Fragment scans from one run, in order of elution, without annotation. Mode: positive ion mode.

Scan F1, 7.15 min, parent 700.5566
111.117	11%
117.091	18%
133.086	100%
177.111	21%
249.075	11%
259.059	5%
275.055	17%
293.065	15%
303.048	15%
321.060	36%
331.047	4%
349.055	79%
367.065	31%

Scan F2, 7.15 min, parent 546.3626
109.101	5%
151.075	10%
191.107	6%
195.065	7%
209.117	11%
223.060	23%
227.090	7%
251.055	100%
251.127	7%
269.065	40%
279.123	5%

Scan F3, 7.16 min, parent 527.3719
109.101	33%
119.086	12%
121.101	16%
123.117	24%
133.101	15%
145.101	12%
147.117	12%
151.112	67%
159.117	14%
161.132	12%
173.132	16%
175.148	72%
187.148	100%
189.164	29%
199.148	18%
201.163	66%
203.179	15%
213.163	12%
215.179	16%
269.226	62%
389.320	12%
407.330	17%

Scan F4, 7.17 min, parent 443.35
107.086	36%
109.101	68%
119.086	30%
121.101	41%
123.117	42%
133.101	50%
135.117	55%
145.101	21%
147.117	40%
149.132	41%
159.117	22%
161.096	24%
161.132	30%
173.096	22%
175.112	27%
285.184	33%
339.268	53%
340.276	54%
383.331	55%
407.329	36%
425.340	100%
443.344	40%

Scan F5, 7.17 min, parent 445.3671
107.086	37%
109.101	54%
111.117	27%
121.101	36%
123.117	29%
133.101	34%
135.117	35%
145.101	36%
147.117	37%
149.132	22%
159.117	30%
173.096	25%
173.132	23%
227.143	22%
241.195	23%
269.190	60%
287.200	41%
381.351	25%
391.335	35%
409.346	100%
427.356	75%
445.371	22%

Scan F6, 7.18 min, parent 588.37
165.018	9%
190.997	7%
209.008	34%
237.003	100%
255.013	59%

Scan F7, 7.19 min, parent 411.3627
105.070	16%
107.086	17%
109.101	28%
121.101	22%
123.117	18%
131.085	15%
133.101	21%
135.117	22%
145.101	28%
147.116	25%
149.132	17%
157.101	36%
159.117	42%
161.132	22%
171.117	14%
173.132	21%
185.132	15%
211.148	17%
239.179	15%
253.195	23%
393.351	83%
411.362	100%

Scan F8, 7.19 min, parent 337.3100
105.070	24%
107.086	42%
109.101	100%
111.117	53%
119.086	45%
121.101	48%
123.117	45%
133.101	74%
135.117	34%
137.096	17%
137.132	23%
147.117	49%
149.132	24%
151.148	14%
161.132	54%
163.148	33%
165.127	16%
175.147	40%
189.163	24%
203.179	14%
245.226	71%
263.236	37%

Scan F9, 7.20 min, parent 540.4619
110.096	9%
111.081	4%
120.081	10%
121.065	13%
126.091	25%
138.091	100%
139.075	17%
156.102	75%
174.112	28%
504.439	5%
522.451	59%
540.467	32%

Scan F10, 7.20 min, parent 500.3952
101.060	45%
107.086	9%
109.101	84%
119.086	9%
121.101	27%
123.117	15%
127.039	19%
127.076	17%
129.055	37%
135.116	16%
137.096	8%
144.065	41%
149.096	26%
155.107	53%
162.076	29%
163.111	28%
167.106	49%
173.117	98%
179.106	20%
191.106	74%
209.117	100%
265.252	14%

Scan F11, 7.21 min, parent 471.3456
107.086	27%
109.102	35%
119.086	14%
121.101	47%
123.117	29%
133.101	15%
135.117	30%
137.132	18%
147.117	25%
149.132	22%
159.117	16%
161.133	24%
163.148	14%
173.132	12%
175.148	22%
189.163	18%
191.179	12%
217.194	19%
231.210	100%
425.339	18%
453.333	20%
471.347	64%

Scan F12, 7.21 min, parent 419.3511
105.070	85%
107.086	44%
109.101	51%
111.081	30%
111.117	25%
119.086	27%
121.101	37%
123.117	33%
133.101	73%
135.117	31%
137.132	29%
145.101	37%
147.117	29%
149.132	36%
161.132	56%
163.111	13%
163.148	28%
175.148	38%
189.164	24%
273.257	100%
383.329	22%
401.344	42%

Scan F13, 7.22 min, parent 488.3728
107.086	11%
109.102	15%
121.101	15%
123.117	11%
133.101	6%
135.116	10%
137.132	8%
149.132	10%
151.075	6%
163.148	7%
175.148	6%
189.163	6%
191.179	7%
195.137	12%
217.195	13%
229.194	6%
231.210	92%
375.253	13%
425.341	31%
435.325	6%
453.336	17%
471.346	100%

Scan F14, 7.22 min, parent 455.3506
107.086	6%
109.101	13%
119.086	5%
121.101	7%
123.117	7%
133.101	5%
135.117	7%
137.133	7%
147.117	5%
149.133	4%
161.132	4%
175.148	4%
187.148	4%
191.179	6%
217.158	14%
395.331	27%
409.347	7%
419.331	5%
437.341	100%

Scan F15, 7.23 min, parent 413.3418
107.086	18%
109.101	22%
111.081	5%
111.117	9%
121.101	34%
123.117	13%
133.101	11%
135.117	89%
137.132	8%
147.116	6%
149.132	27%
151.148	5%
159.117	11%
161.132	7%
163.148	47%
177.164	29%
191.179	10%
205.195	6%
213.164	7%
275.273	100%
395.370	14%
413.337	14%

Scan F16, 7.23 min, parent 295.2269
105.070	28%
107.085	43%
109.065	12%
109.101	38%
119.086	23%
121.101	33%
123.117	11%
125.096	28%
133.101	43%
135.117	26%
137.096	28%
147.116	25%
149.132	21%
151.112	59%
161.132	24%
165.127	22%
171.116	12%
179.143	25%
221.117	21%
249.221	11%
277.216	100%
295.226	61%

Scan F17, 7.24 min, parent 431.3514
107.086	20%
109.101	33%
111.117	14%
121.101	27%
123.117	15%
133.101	13%
135.117	61%
145.101	16%
147.117	14%
149.132	24%
159.116	10%
163.148	36%
177.163	19%
269.190	13%
273.185	10%
275.273	100%
287.200	23%
367.335	10%
377.319	10%
385.345	10%
395.326	15%
413.336	34%

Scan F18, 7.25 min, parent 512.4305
109.101	9%
110.097	11%
120.081	9%
121.065	11%
126.091	24%
133.101	10%
138.091	100%
139.075	19%
147.116	8%
156.102	76%
174.112	27%
175.148	12%
176.151	9%
187.148	9%
188.151	9%
189.163	9%
201.164	10%
202.167	8%
203.179	16%
204.183	13%
494.419	56%
512.433	39%

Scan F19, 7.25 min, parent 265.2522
107.086	37%
109.101	65%
111.081	12%
111.117	33%
121.101	81%
123.117	29%
125.096	5%
125.132	8%
135.117	71%
137.132	18%
139.111	7%
149.132	46%
151.148	17%
163.148	35%
165.163	10%
177.163	22%
181.159	5%
191.179	17%
247.242	97%
265.252	100%

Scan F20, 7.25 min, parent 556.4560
108.081	8%
109.065	4%
111.081	8%
124.076	9%
136.076	22%
137.060	20%
142.086	32%
154.086	100%
155.070	10%
172.096	60%
190.107	20%
217.104	9%
520.437	11%
538.447	24%

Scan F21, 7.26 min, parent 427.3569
107.086	27%
109.101	100%
121.101	59%
123.117	28%
133.101	17%
135.117	41%
137.132	23%
147.117	19%
149.132	45%
153.091	24%
161.132	16%
163.148	19%
167.106	19%
175.148	14%
191.179	14%
203.179	26%
205.195	87%
209.153	12%
217.195	32%
231.210	27%
409.345	17%
427.357	54%

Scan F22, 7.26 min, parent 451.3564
107.086	24%
109.101	36%
119.086	19%
121.101	31%
123.117	24%
133.101	19%
135.117	22%
137.132	27%
147.117	24%
149.132	20%
161.132	22%
175.148	30%
177.164	25%
187.148	93%
189.164	37%
201.163	100%
203.179	49%
213.163	23%
215.179	30%
239.179	22%
241.195	33%
391.335	63%

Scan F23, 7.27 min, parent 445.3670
105.070	25%
106.050	24%
107.086	26%
109.101	46%
111.117	28%
121.101	29%
123.117	23%
133.101	28%
135.117	24%
145.101	36%
147.116	24%
159.117	26%
173.096	34%
199.148	29%
245.154	24%
269.190	40%
287.200	33%
381.351	44%
391.336	35%
409.346	100%
427.355	92%
445.368	45%

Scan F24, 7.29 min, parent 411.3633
107.086	35%
109.101	57%
121.101	37%
123.117	42%
133.101	33%
135.117	34%
145.101	34%
147.117	35%
149.133	31%
157.101	34%
159.117	73%
161.132	51%
173.132	51%
187.148	25%
199.148	31%
201.164	24%
213.164	25%
239.179	24%
253.195	24%
255.210	23%
393.352	84%
411.362	100%

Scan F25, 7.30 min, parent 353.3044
107.086	24%
109.101	83%
119.086	13%
121.101	45%
123.117	49%
127.112	57%
133.101	12%
135.117	46%
137.132	17%
139.112	12%
141.127	20%
149.132	16%
153.127	16%
155.143	12%
169.122	100%
183.138	32%
184.073	24%
251.236	15%
261.221	12%
279.231	50%
335.294	30%
353.303	69%

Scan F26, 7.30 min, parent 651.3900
207.005	30%
232.984	17%
250.995	9%
260.979	5%
278.990	100%
297.000	6%
335.052	7%

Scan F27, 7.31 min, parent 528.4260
108.081	6%
109.065	8%
109.101	10%
111.080	11%
111.117	6%
121.101	7%
124.076	6%
131.085	8%
136.076	27%
137.060	27%
142.086	41%
145.101	8%
154.086	100%
155.069	11%
172.097	65%
190.108	24%
191.106	16%
353.306	12%
492.402	9%
510.413	29%
528.430	22%

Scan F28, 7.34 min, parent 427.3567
107.086	12%
109.101	17%
111.117	9%
121.101	12%
123.117	10%
133.101	9%
135.117	12%
137.132	7%
145.101	12%
147.117	14%
149.132	11%
159.117	12%
161.132	8%
163.148	9%
173.132	6%
175.112	8%
177.164	6%
241.195	8%
381.351	21%
391.335	10%
409.347	28%
427.357	100%

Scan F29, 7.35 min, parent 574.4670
108.081	8%
109.065	6%
111.081	8%
124.075	5%
126.091	4%
133.086	4%
136.076	22%
137.060	38%
142.086	29%
154.086	100%
155.070	17%
172.097	71%
190.107	34%
208.118	4%
378.372	4%
502.424	4%
520.435	12%
538.445	55%
556.455	29%

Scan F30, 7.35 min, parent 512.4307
108.081	5%
110.097	10%
111.081	5%
120.081	9%
121.065	11%
126.091	22%
138.091	100%
139.075	19%
142.086	6%
154.086	17%
156.102	76%
174.112	26%
476.410	7%
494.420	56%
512.435	33%

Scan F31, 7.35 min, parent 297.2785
107.086	70%
109.102	91%
111.081	32%
111.117	14%
121.101	78%
123.117	38%
125.096	33%
133.101	11%
135.117	100%
139.112	36%
145.101	23%
147.117	12%
149.132	56%
151.148	11%
153.127	34%
163.148	50%
177.164	25%
181.158	11%
183.138	42%
191.179	23%
251.236	14%
261.257	11%

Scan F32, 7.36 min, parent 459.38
107.086	27%
109.101	44%
119.086	29%
121.101	32%
123.117	32%
133.101	45%
135.117	26%
137.132	17%
147.117	40%
149.132	27%
161.132	19%
175.148	17%
179.107	20%
189.164	100%
191.179	31%
193.122	32%
203.179	60%
221.190	28%
249.185	30%
287.237	31%
423.363	17%
441.372	64%

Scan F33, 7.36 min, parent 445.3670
107.086	30%
109.101	44%
111.117	22%
121.101	24%
123.117	24%
125.060	18%
133.101	25%
135.117	27%
145.101	34%
147.117	49%
149.132	27%
159.117	35%
161.132	28%
173.133	18%
191.106	23%
199.148	23%
241.194	36%
381.351	100%
391.336	18%
399.363	31%
409.346	52%
427.357	72%

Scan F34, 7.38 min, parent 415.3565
105.070	18%
107.086	58%
109.102	32%
119.085	18%
121.101	24%
123.117	23%
133.101	23%
135.117	29%
145.101	23%
147.117	26%
149.132	19%
159.117	21%
161.132	15%
163.148	19%
173.132	23%
187.148	15%
239.179	17%
257.190	20%
369.352	27%
379.336	65%
397.346	86%
415.357	100%

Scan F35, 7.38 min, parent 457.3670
109.101	9%
121.101	8%
123.117	14%
135.117	6%
137.132	31%
151.148	6%
165.091	5%
175.148	18%
191.179	5%
193.122	6%
217.195	6%
221.153	14%
243.210	42%
245.226	8%
289.215	7%
301.216	29%
303.231	14%
315.232	6%
393.351	14%
411.362	45%
421.346	13%
439.356	100%

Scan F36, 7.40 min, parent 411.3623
105.070	12%
107.086	11%
109.065	36%
109.101	29%
111.117	10%
121.101	13%
123.117	11%
127.075	12%
133.101	11%
135.117	13%
137.132	10%
145.101	14%
147.116	16%
149.132	12%
157.101	25%
159.117	21%
161.132	14%
173.132	12%
185.133	11%
253.195	13%
393.352	33%
411.362	100%

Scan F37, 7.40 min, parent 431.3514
107.086	11%
109.101	13%
111.117	8%
119.086	8%
121.101	11%
123.117	9%
133.101	10%
135.117	14%
145.101	7%
147.117	10%
149.132	8%
159.117	8%
163.148	8%
177.164	7%
227.179	7%
273.185	10%
275.273	9%
367.336	9%
385.347	6%
395.327	7%
413.339	24%
431.351	100%

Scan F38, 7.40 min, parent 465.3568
101.024	4%
101.060	8%
107.086	9%
109.101	21%
111.081	23%
119.086	5%
121.065	5%
121.101	15%
125.060	20%
131.085	9%
135.117	8%
145.101	9%
149.096	31%
163.112	21%
167.107	6%
181.122	13%
191.106	24%
197.118	4%
209.117	100%
465.359	23%

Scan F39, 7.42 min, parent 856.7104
125.000	5%
184.073	100%

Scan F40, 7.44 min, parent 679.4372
125.096	2%
157.086	1%
175.096	1%
189.112	3%
197.078	11%
211.094	12%
213.111	6%
227.127	7%
249.109	2%
423.198	23%
469.346	1%
483.367	3%
491.334	21%
505.349	22%
679.436	100%

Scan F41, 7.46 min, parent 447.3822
107.086	22%
109.101	27%
111.117	17%
119.086	17%
121.101	20%
123.117	19%
133.101	17%
135.117	27%
145.101	19%
147.116	20%
149.132	21%
157.101	22%
159.116	21%
161.132	18%
163.148	13%
175.112	11%
201.164	15%
253.195	17%
383.367	24%
393.351	62%
411.361	100%
429.372	91%

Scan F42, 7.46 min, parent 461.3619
107.086	5%
109.101	6%
119.086	6%
121.101	2%
123.117	4%
133.101	5%
145.101	3%
147.117	4%
149.132	2%
161.096	2%
199.133	4%
200.136	2%
205.083	2%
310.282	2%
311.294	32%
356.214	4%
379.333	2%
397.345	7%
415.358	2%
425.340	5%
443.350	19%
461.358	100%

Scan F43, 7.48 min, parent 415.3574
107.086	24%
109.101	35%
111.117	23%
121.065	43%
121.101	19%
123.117	24%
133.101	21%
135.117	25%
145.101	17%
147.116	20%
149.132	17%
157.101	31%
159.116	27%
161.096	20%
161.132	21%
171.116	16%
173.132	15%
175.112	18%
339.304	16%
379.336	77%
397.346	100%
415.356	94%

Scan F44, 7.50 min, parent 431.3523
107.086	24%
109.102	29%
111.117	20%
119.086	18%
121.101	21%
123.117	22%
133.101	15%
135.117	28%
145.101	32%
149.132	20%
157.101	15%
159.117	18%
163.148	19%
177.091	45%
213.164	17%
231.138	20%
255.173	15%
259.169	19%
273.184	44%
275.273	35%
385.346	16%
413.339	100%

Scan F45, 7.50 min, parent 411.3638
107.086	20%
109.065	38%
109.101	40%
121.101	19%
123.117	23%
133.101	18%
135.117	19%
145.101	21%
147.117	25%
149.132	14%
157.101	23%
159.117	34%
161.132	21%
173.132	21%
185.132	18%
199.148	21%
201.163	15%
213.163	18%
253.195	34%
271.204	15%
393.352	69%
411.363	100%

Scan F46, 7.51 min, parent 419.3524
105.070	36%
107.086	36%
109.101	62%
111.117	30%
119.086	41%
121.101	47%
123.117	42%
133.101	60%
135.117	40%
147.116	41%
149.133	26%
159.117	29%
161.132	37%
179.107	67%
193.122	28%
207.138	24%
243.174	25%
247.170	26%
261.184	55%
273.257	57%
383.330	39%
401.341	100%

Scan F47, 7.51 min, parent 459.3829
106.050	22%
107.086	37%
109.101	40%
119.086	25%
121.101	30%
133.101	27%
135.117	40%
137.132	20%
147.116	39%
149.133	27%
161.132	30%
163.148	22%
177.164	24%
189.164	78%
191.179	100%
193.122	21%
203.179	63%
217.195	20%
221.190	88%
249.185	26%
423.362	25%
441.375	71%

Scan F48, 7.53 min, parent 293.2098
107.049	13%
107.086	24%
109.065	18%
109.101	21%
119.086	13%
121.101	19%
123.080	20%
125.096	16%
131.086	17%
133.101	16%
135.117	22%
137.096	13%
145.101	20%
149.096	31%
151.112	100%
159.117	14%
163.111	56%
177.127	17%
205.122	13%
223.132	42%
275.200	41%
293.210	68%

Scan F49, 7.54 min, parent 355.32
107.086	15%
109.101	60%
111.117	24%
119.086	13%
121.101	18%
123.117	41%
133.101	23%
135.117	7%
137.132	14%
141.127	47%
147.117	20%
149.132	13%
151.111	12%
155.143	15%
161.133	18%
163.148	12%
175.148	7%
245.225	30%
253.253	15%
263.237	7%
308.899	18%
309.314	100%

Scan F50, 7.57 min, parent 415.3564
107.086	2%
109.101	5%
111.117	2%
121.101	3%
123.117	3%
135.117	3%
145.101	3%
147.117	2%
149.132	2%
157.101	4%
159.116	5%
163.112	2%
173.132	2%
175.111	9%
199.148	2%
215.143	2%
229.158	2%
239.179	2%
253.195	4%
379.335	12%
397.346	22%
415.356	100%

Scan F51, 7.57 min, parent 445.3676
107.086	24%
109.101	41%
111.117	20%
121.101	22%
123.117	36%
125.060	27%
133.101	25%
135.117	25%
145.101	46%
147.117	50%
149.132	24%
159.117	42%
161.132	28%
163.148	19%
173.132	20%
199.148	21%
227.179	20%
241.195	35%
245.153	20%
381.351	100%
409.346	44%
427.355	25%

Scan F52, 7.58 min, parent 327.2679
107.086	54%
109.101	86%
119.086	37%
121.101	79%
123.117	33%
133.101	56%
135.117	28%
145.101	21%
147.116	24%
149.132	27%
159.117	28%
161.132	25%
163.111	23%
175.148	50%
187.148	26%
189.163	26%
201.163	28%
205.158	42%
219.174	23%
241.194	36%
309.258	25%
327.268	100%

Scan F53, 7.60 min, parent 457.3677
107.086	31%
109.101	57%
111.117	19%
121.101	40%
123.117	42%
133.101	21%
135.117	31%
137.132	19%
145.101	20%
147.117	19%
161.132	31%
163.148	32%
177.163	21%
187.148	19%
191.179	25%
201.164	19%
203.179	19%
219.174	50%
287.237	60%
301.252	31%
439.356	69%
457.367	100%

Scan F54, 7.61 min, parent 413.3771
105.070	16%
109.101	19%
119.086	14%
123.117	14%
133.101	23%
135.117	17%
145.101	24%
147.117	27%
149.132	18%
159.117	86%
161.132	43%
173.132	36%
175.148	14%
177.127	18%
187.148	21%
199.148	23%
201.163	17%
213.163	30%
241.194	15%
255.210	27%
395.367	100%
413.377	21%

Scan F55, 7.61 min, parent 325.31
107.086	61%
109.101	70%
111.081	53%
111.117	37%
115.076	43%
121.101	76%
123.117	38%
125.096	70%
129.091	41%
135.117	88%
139.112	86%
149.132	100%
153.127	64%
163.148	80%
167.143	44%
177.164	48%
181.159	33%
191.179	38%
205.195	23%
219.210	19%
289.287	19%
307.189	21%

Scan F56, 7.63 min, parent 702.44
177.018	5%
205.013	6%
221.007	8%
223.023	52%
227.128	5%
249.003	34%
251.018	11%
267.013	32%
295.008	100%
313.018	33%

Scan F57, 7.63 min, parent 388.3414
101.060	35%
111.044	65%
129.055	100%
147.065	52%

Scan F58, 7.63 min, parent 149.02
105.034	8%
107.086	1%
111.044	1%
121.029	15%
149.023	100%

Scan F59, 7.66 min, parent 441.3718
107.086	33%
109.101	60%
111.117	26%
121.101	36%
123.117	33%
133.101	25%
135.117	37%
137.132	21%
147.117	26%
149.132	30%
161.132	26%
163.148	24%
177.164	23%
189.163	21%
191.179	28%
201.164	36%
203.179	25%
205.195	22%
231.210	35%
269.226	21%
405.351	43%
423.362	100%

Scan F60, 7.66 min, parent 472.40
111.081	100%
113.060	20%
123.117	4%
135.080	11%
153.091	73%

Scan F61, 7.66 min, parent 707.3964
211.093	3%
451.225	4%
475.191	7%
477.203	3%
503.183	3%
505.272	13%
505.347	3%
519.361	3%
521.201	9%
533.266	4%
549.262	4%
577.261	31%
595.274	10%
605.328	11%
607.342	7%
633.323	8%
651.335	49%
707.388	100%

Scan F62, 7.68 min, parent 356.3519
100.076	39%
107.086	35%
109.102	43%
111.081	26%
111.117	100%
114.092	43%
121.101	42%
123.117	24%
125.096	25%
125.133	21%
128.107	17%
135.117	50%
139.112	20%
142.123	15%
149.132	40%
163.148	22%
177.164	14%
303.305	22%
309.900	7%
321.317	18%
338.340	38%
356.352	27%

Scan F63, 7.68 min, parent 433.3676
107.086	59%
109.101	71%
111.117	54%
119.086	36%
121.101	37%
123.117	42%
133.101	37%
135.117	34%
147.117	47%
149.132	42%
153.091	43%
159.116	36%
161.132	31%
179.106	57%
189.127	30%
207.138	88%
221.153	63%
233.153	56%
235.169	34%
261.184	83%
275.200	71%
415.356	100%

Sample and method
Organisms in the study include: Homo sapiens, Felis catus
Acquired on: qExactive
Preparation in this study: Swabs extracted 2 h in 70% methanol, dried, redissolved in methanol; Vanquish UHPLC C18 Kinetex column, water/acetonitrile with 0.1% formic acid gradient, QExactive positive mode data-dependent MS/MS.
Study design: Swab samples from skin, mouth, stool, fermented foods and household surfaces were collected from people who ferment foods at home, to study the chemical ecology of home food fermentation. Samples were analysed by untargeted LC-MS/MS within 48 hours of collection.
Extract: 70% methanol swab extract
Method: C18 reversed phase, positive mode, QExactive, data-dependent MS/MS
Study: Fermentation Festival Samples GNPS
Keywords: Fermentation
